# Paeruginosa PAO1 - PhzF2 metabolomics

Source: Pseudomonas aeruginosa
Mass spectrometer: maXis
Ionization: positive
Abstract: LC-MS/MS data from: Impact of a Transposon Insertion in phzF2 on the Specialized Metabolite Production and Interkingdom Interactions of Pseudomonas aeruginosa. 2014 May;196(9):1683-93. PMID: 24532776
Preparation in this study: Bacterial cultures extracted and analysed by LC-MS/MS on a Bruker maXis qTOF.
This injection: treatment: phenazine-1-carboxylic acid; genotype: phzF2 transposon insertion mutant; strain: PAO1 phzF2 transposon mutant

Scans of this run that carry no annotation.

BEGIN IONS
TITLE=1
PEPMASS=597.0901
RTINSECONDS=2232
90.9789 8
153.0870 7
279.0183 7
313.2733 6
351.1933 9
426.2131 8
577.1047 7
595.3735 36
597.0840 100
END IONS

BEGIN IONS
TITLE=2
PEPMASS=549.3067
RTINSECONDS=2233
104.9920 4
233.1125 5
379.1704 100
380.1732 21
END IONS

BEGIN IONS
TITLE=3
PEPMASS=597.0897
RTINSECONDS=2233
158.9620 5
171.9874 5
213.0068 5
226.9517 5
301.0764 6
306.0790 7
326.1570 5
327.2243 6
466.2483 7
595.3820 39
597.0848 100
END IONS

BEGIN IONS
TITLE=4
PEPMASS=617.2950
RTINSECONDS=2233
149.0156 7
226.9604 6
228.2022 6
232.1268 6
244.9782 6
336.9276 6
379.1698 100
380.1776 21
386.2331 6
467.2472 9
468.2383 12
549.3008 32
550.3062 11
563.4198 8
END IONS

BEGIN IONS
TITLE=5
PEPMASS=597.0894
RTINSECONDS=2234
153.0060 4
177.1102 4
226.9531 3
255.2389 4
264.9162 4
269.2401 4
283.2560 5
345.2421 5
362.9196 4
437.2152 4
559.2939 4
577.1005 5
595.3765 18
597.0861 100
END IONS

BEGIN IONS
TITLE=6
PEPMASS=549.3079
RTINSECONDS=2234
104.9932 5
149.0192 3
193.0476 4
233.1146 8
345.2341 6
351.1375 4
379.1711 100
380.1724 23
381.1765 4
549.3083 5
END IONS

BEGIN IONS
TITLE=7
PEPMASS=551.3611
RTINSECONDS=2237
127.0368 6
213.0531 6
230.1165 7
345.2357 5
346.2350 6
351.1374 8
353.1494 5
379.1700 68
380.1717 8
381.1821 5
413.1777 6
481.2679 5
549.3032 6
551.3561 100
END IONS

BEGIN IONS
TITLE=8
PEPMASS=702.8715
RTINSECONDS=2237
133.0773 4
139.0259 4
158.9627 17
226.9521 100
227.9585 5
294.9383 21
355.0676 4
357.9133 5
362.9256 23
411.1916 4
430.9185 14
431.9291 6
498.9120 5
566.9150 6
END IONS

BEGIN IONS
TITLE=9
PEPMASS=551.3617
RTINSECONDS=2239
200.9535 10
211.0498 9
296.1510 6
296.2899 7
345.2391 7
346.2328 7
351.1371 10
379.1748 21
380.1685 11
463.3554 8
481.2611 7
482.2667 6
551.3548 100
END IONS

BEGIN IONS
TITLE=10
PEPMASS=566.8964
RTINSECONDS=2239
90.9836 7
135.0020 7
158.9651 64
212.1605 8
226.9517 100
227.2034 9
227.9503 13
228.9580 7
228.9962 7
294.9418 12
299.2716 8
362.9171 5
565.3063 5
565.3785 5
END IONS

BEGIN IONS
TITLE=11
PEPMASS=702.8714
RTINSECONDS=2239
90.9771 5
130.0987 5
158.9637 23
223.0654 5
226.9512 100
227.9537 5
264.2725 5
294.9390 13
297.0776 4
312.9603 4
360.0349 4
362.9292 14
430.9133 9
563.5489 4
END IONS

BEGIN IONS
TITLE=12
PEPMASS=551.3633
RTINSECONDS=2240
201.9498 30
233.1127 29
243.1241 34
289.2203 31
296.1495 29
309.0994 33
345.2404 24
379.1736 100
380.1709 43
407.2464 29
481.2622 27
483.2881 39
548.6096 30
549.4435 30
END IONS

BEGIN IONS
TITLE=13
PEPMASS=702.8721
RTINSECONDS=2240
129.0779 4
130.1599 4
158.9631 18
226.9529 100
227.1944 5
227.9523 4
277.2245 6
294.9402 17
362.9267 6
363.9224 5
430.9079 9
463.2826 5
498.9239 5
701.3622 5
END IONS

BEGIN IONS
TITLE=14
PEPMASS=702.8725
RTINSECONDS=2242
129.0959 4
158.9630 16
177.1180 4
226.8528 4
226.9526 100
227.9566 4
242.9225 4
294.9391 20
296.1494 4
362.9288 22
363.9334 3
364.9383 3
498.9072 4
563.4896 4
END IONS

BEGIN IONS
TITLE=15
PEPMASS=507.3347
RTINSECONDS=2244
90.9731 6
125.1056 7
140.0758 7
155.0662 7
186.0882 8
206.9360 7
235.0592 7
286.1776 7
310.7825 6
385.2525 7
407.2054 6
437.2376 12
472.7579 6
507.3311 100
END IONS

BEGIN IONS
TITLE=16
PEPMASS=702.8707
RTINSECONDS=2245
90.9787 4
130.1619 9
158.9649 20
159.9647 6
163.0755 5
226.9512 100
227.9480 7
259.2117 4
294.9380 12
313.2650 3
362.9283 14
363.9391 3
430.9140 11
498.8984 3
END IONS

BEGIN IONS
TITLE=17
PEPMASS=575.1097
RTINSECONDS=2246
158.9626 6
215.9853 7
229.0946 6
234.0373 5
265.2711 6
307.0614 5
325.0782 7
343.0936 5
373.1790 6
405.0372 9
419.1055 10
481.0943 10
499.0807 8
575.1028 100
END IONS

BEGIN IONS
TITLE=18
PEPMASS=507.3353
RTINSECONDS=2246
103.0749 5
153.1184 4
214.1191 4
230.1007 4
243.1230 4
271.3125 4
287.1312 3
301.1618 4
377.2115 7
436.2411 3
437.2356 6
469.3356 4
505.3312 5
507.3302 100
END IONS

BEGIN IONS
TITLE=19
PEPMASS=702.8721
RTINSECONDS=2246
90.9729 4
129.0999 6
130.9887 5
158.9637 18
226.9516 100
227.9517 4
257.1313 4
268.0049 4
294.9397 16
362.9269 27
363.9323 5
430.9070 21
432.9289 5
498.9024 4
END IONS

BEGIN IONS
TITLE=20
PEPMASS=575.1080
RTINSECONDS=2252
226.9509 8
249.0370 6
250.2402 6
251.0524 6
264.2682 11
405.0385 5
419.0990 10
437.2322 11
481.0414 5
482.0652 5
499.0820 6
575.0995 100
END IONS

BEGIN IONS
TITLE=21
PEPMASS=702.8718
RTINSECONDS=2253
129.0765 8
158.9661 28
226.9521 100
227.9609 10
228.9503 7
255.9760 5
280.9844 6
294.9371 17
313.2589 5
314.2979 6
357.0600 5
362.9295 18
430.9116 9
498.8956 8
END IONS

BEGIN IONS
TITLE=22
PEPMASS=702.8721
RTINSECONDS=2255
142.1667 3
158.9659 12
226.9519 100
227.9553 12
281.0985 3
294.9387 25
296.9957 3
297.0916 4
298.0143 4
341.0140 3
362.9272 29
417.0356 4
430.9158 14
566.8934 5
END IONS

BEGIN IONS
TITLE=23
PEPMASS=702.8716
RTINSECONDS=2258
133.0820 4
158.9641 14
219.0593 3
226.9518 100
227.9570 5
239.1069 4
251.2422 4
294.9395 10
336.9314 4
362.9284 26
363.9142 4
397.2920 4
430.9169 9
498.9124 4
END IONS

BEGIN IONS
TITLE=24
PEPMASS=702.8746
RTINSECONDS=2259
90.9733 5
158.9666 21
167.0611 4
171.1152 5
221.0594 4
226.9515 100
227.9522 11
228.9522 5
294.9413 30
362.9286 16
390.2376 4
430.9143 14
432.9001 4
498.8922 7
END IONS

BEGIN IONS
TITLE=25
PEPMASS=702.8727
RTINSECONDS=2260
115.1122 4
129.9921 4
158.9643 13
163.1495 4
219.9757 3
223.0624 4
226.9517 100
227.9554 6
294.9360 22
313.2699 4
355.0731 5
362.9272 21
430.9201 8
498.8992 4
END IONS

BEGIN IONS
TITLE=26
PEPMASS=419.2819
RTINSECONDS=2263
111.0399 5
121.0994 5
125.0011 5
142.0591 11
146.9791 9
203.0416 11
221.0719 6
293.1368 9
294.1302 5
321.1467 8
333.1675 7
339.1540 5
381.1541 5
419.2766 100
END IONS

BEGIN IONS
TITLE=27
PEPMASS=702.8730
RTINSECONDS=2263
136.1131 6
139.0822 6
158.9629 27
226.9517 100
227.9568 12
228.9574 10
294.9419 17
295.9431 11
300.0663 6
343.2234 8
362.9236 40
430.9125 14
431.9211 6
498.8981 7
END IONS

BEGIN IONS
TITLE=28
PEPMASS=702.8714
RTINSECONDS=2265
158.9658 21
159.9703 5
226.9040 6
226.9518 100
227.9528 11
266.2903 5
294.9376 23
299.0549 5
355.0651 5
362.9295 31
371.1002 5
430.9199 9
431.0342 5
498.9000 5
END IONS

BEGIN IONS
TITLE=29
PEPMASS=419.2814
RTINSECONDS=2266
131.0758 6
142.0551 6
146.9798 13
149.0255 7
171.0631 15
203.0533 7
221.0624 12
227.1914 7
264.2596 7
293.1468 7
321.1481 13
342.2706 7
349.1916 7
419.2765 100
END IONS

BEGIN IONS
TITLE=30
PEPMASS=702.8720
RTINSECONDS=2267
90.9794 5
136.9912 4
158.9635 25
197.1910 5
223.0619 7
223.9596 4
226.9510 100
228.9505 7
294.9403 21
297.8519 5
362.9282 27
363.9420 5
430.9210 13
498.8979 5
END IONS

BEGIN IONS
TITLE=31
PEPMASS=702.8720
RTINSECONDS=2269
158.9630 8
167.0529 8
224.0637 3
226.9519 100
227.9557 6
228.9507 5
281.0442 6
294.9442 14
299.0562 4
362.9255 33
364.9277 4
430.9129 12
498.9041 4
566.8864 4
END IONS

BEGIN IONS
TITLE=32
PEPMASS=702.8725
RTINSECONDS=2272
158.9633 16
223.0615 4
226.9034 5
226.9501 100
227.9547 8
228.9574 5
294.9390 20
295.2225 4
355.0649 9
362.9265 36
372.1014 6
430.9174 12
431.9101 9
566.8751 5
END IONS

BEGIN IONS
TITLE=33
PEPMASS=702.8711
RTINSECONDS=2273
158.9637 12
223.0707 6
226.9522 100
227.9574 9
228.9566 5
286.9970 5
294.9444 12
295.9522 6
355.0663 11
359.9869 5
362.9277 34
430.9126 12
446.1380 6
498.9163 6
END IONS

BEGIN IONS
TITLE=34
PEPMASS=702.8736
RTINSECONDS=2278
158.9645 14
226.9529 100
227.9561 9
228.9561 6
294.9377 18
299.0607 5
355.0711 9
356.0749 8
362.9288 30
363.9238 5
364.9410 6
409.2889 8
430.9123 15
498.9094 5
END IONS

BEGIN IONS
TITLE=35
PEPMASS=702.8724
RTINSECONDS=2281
158.9654 22
226.9522 100
227.9520 6
294.9397 10
299.0640 4
315.1062 8
355.0712 10
357.0745 4
362.9285 20
380.7438 4
409.2915 11
410.2992 5
429.0779 5
430.9203 8
END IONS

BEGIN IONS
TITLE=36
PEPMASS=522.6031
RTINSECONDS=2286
105.0343 4
123.1185 5
177.0910 8
207.0303 4
225.0410 10
226.0474 6
226.9478 4
239.1004 5
252.9750 4
253.8708 5
299.0631 4
300.0632 4
326.2679 5
522.5974 100
END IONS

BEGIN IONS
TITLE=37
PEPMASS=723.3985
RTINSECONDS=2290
149.1364 6
158.9637 9
251.0446 9
312.9185 5
413.2554 6
525.2261 100
526.2272 22
527.2379 7
528.2272 7
539.1286 6
553.2613 54
554.2651 7
555.2728 7
723.3898 57
END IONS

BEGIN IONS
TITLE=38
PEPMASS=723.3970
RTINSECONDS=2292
149.0154 4
158.9612 7
228.2079 5
247.0237 4
251.0529 8
470.2967 5
525.2282 100
526.2327 35
527.2392 10
543.2321 7
553.2565 23
554.2625 16
720.5524 5
723.3894 57
END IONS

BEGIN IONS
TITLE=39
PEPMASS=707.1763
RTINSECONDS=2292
158.9668 14
211.1302 11
226.9478 29
299.0541 14
355.0640 16
356.0643 19
357.0623 20
358.0695 15
359.0311 13
371.0898 13
410.2933 12
447.1201 12
704.4095 12
707.1686 100
END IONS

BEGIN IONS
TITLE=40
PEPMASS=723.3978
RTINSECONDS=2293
104.9900 6
135.0046 5
226.9496 15
265.9727 5
285.0429 5
285.0899 5
362.9258 7
413.2540 8
525.2310 100
526.2379 34
527.2386 8
553.2616 23
554.2571 16
723.3920 41
END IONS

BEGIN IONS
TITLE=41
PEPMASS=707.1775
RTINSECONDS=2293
223.0673 15
224.0724 14
226.9527 12
281.0536 10
355.0771 10
356.0709 11
357.0746 10
359.0282 10
360.0320 10
361.0228 16
431.0907 14
703.4244 15
704.4210 11
707.1707 100
END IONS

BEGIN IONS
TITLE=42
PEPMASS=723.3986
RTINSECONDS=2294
175.1275 5
226.9549 13
227.9504 5
232.1666 5
251.0452 6
294.9373 5
413.2709 5
415.2806 5
525.2282 100
526.2322 15
527.2368 13
553.2565 12
554.2603 7
723.3920 35
END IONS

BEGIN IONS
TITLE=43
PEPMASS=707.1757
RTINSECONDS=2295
224.0641 8
225.0611 8
226.9524 21
300.0732 8
315.1062 8
355.0674 10
356.0704 12
357.0685 16
358.0878 12
430.0969 9
432.0842 11
703.4175 16
704.4138 21
707.1709 100
END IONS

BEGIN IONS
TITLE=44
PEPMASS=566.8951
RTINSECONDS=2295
158.9644 47
159.9712 5
160.9677 6
207.1053 5
226.9513 100
227.9537 8
228.9571 5
230.9835 6
283.2695 6
294.9391 11
296.9475 6
506.2951 6
565.2637 6
565.3481 5
END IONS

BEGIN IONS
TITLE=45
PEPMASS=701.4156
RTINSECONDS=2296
211.1324 5
226.9512 29
294.9410 4
315.1063 16
355.0697 17
362.9301 5
371.0981 5
409.2940 31
410.2983 8
429.0912 5
503.2470 9
555.3492 11
556.3641 5
701.4086 100
END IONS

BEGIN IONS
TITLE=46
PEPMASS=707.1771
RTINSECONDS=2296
225.0668 11
226.9488 15
285.0131 12
300.0652 9
301.0619 14
355.0680 22
356.0702 15
357.0701 14
361.0295 13
362.9260 10
371.1035 9
703.4182 15
704.4178 12
707.1714 100
END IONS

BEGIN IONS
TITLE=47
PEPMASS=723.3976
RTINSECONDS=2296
133.0890 4
158.9651 10
161.0988 4
226.9504 9
251.0579 7
271.9921 5
385.8547 5
525.2296 100
526.2414 28
526.3273 6
527.2313 12
553.2573 8
554.2615 5
723.3968 37
END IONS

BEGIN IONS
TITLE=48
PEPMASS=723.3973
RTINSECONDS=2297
158.9685 7
200.9450 7
215.0987 7
226.9502 24
233.1107 8
242.9256 8
266.9686 7
430.9234 7
525.2314 100
525.3104 7
526.2308 29
527.2311 17
659.3619 8
723.3917 47
END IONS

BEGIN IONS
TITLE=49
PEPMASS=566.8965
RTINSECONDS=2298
109.1020 4
158.9645 41
204.0689 4
226.9516 100
227.9498 13
228.9446 4
269.2640 4
294.9391 10
298.9172 4
346.1957 4
362.9239 4
458.1738 4
504.8506 5
564.6176 4
END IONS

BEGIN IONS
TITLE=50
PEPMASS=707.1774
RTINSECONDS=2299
223.0681 6
226.9520 13
227.9549 9
228.9564 8
300.0644 9
342.0530 6
355.0700 15
356.0726 13
357.0672 9
362.0275 8
371.1028 9
373.1006 8
431.0909 13
707.1679 100
END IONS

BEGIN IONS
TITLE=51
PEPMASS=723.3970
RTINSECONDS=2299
166.0856 9
226.9522 35
251.0674 9
270.9821 7
337.0992 7
382.9731 8
474.9415 8
525.2291 100
526.2260 27
528.2441 9
553.2657 14
580.2994 8
721.2633 8
723.3892 51
END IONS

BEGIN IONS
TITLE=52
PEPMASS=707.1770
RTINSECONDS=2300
223.0636 6
225.0596 9
226.9484 18
355.0739 9
356.0698 8
357.0651 12
358.0559 7
361.0287 8
362.9312 8
373.0979 8
429.0872 7
431.0809 9
703.4123 11
707.1698 100
END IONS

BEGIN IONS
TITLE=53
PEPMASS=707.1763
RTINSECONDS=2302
167.0558 4
226.9508 13
276.2749 4
300.0678 6
355.0720 6
356.0768 15
357.0633 9
359.0614 5
371.0987 7
373.1034 10
429.1040 8
430.0903 10
430.9285 4
707.1673 100
END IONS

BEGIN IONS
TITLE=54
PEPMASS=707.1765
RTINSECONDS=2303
117.0765 5
158.9679 10
223.0638 7
226.9501 18
242.9366 5
301.0623 9
355.0737 6
356.0683 8
357.0724 8
361.0327 6
373.1043 8
430.9084 6
431.0877 9
707.1671 100
END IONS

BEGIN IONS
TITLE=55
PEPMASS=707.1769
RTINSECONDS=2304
158.9660 6
223.0645 13
226.9516 32
227.9551 6
283.0398 6
294.9403 6
355.0718 15
359.0293 7
361.0296 7
373.0887 7
431.0862 6
431.1175 8
447.1091 7
707.1702 100
END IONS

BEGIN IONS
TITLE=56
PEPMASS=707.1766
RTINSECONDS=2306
223.0607 9
224.0615 6
226.9501 18
286.0175 7
299.0738 9
355.0762 10
357.0670 14
358.0651 8
359.0402 5
362.9299 6
429.0890 8
447.1170 6
511.3256 7
707.1677 100
END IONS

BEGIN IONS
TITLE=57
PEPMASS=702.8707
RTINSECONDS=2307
158.9653 21
223.0653 9
226.9507 100
294.9390 16
297.0892 7
301.0599 7
355.0709 29
356.0685 10
359.0290 8
362.9270 27
363.9269 7
371.1034 10
429.0903 7
430.9118 11
END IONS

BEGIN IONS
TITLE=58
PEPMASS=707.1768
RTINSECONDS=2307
224.0690 8
225.0573 5
226.9527 6
227.9519 13
282.0534 5
299.0674 6
355.0689 6
356.0697 10
357.0662 8
359.0211 6
360.0228 5
371.1026 7
373.0993 5
707.1672 100
END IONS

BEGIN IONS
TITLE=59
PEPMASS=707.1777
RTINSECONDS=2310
158.9580 9
223.0670 5
224.0653 5
226.9502 15
227.9534 8
228.9548 5
300.0776 4
355.0759 7
356.0657 7
357.0693 13
359.0317 5
362.9281 6
430.9197 5
707.1699 100
END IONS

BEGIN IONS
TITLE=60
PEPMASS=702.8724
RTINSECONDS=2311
158.9646 18
223.0643 17
226.9506 100
227.9530 14
281.0507 13
294.9395 17
297.0804 9
299.0615 18
355.0692 39
357.0675 11
359.0259 14
362.9285 20
371.1000 19
429.0858 11
END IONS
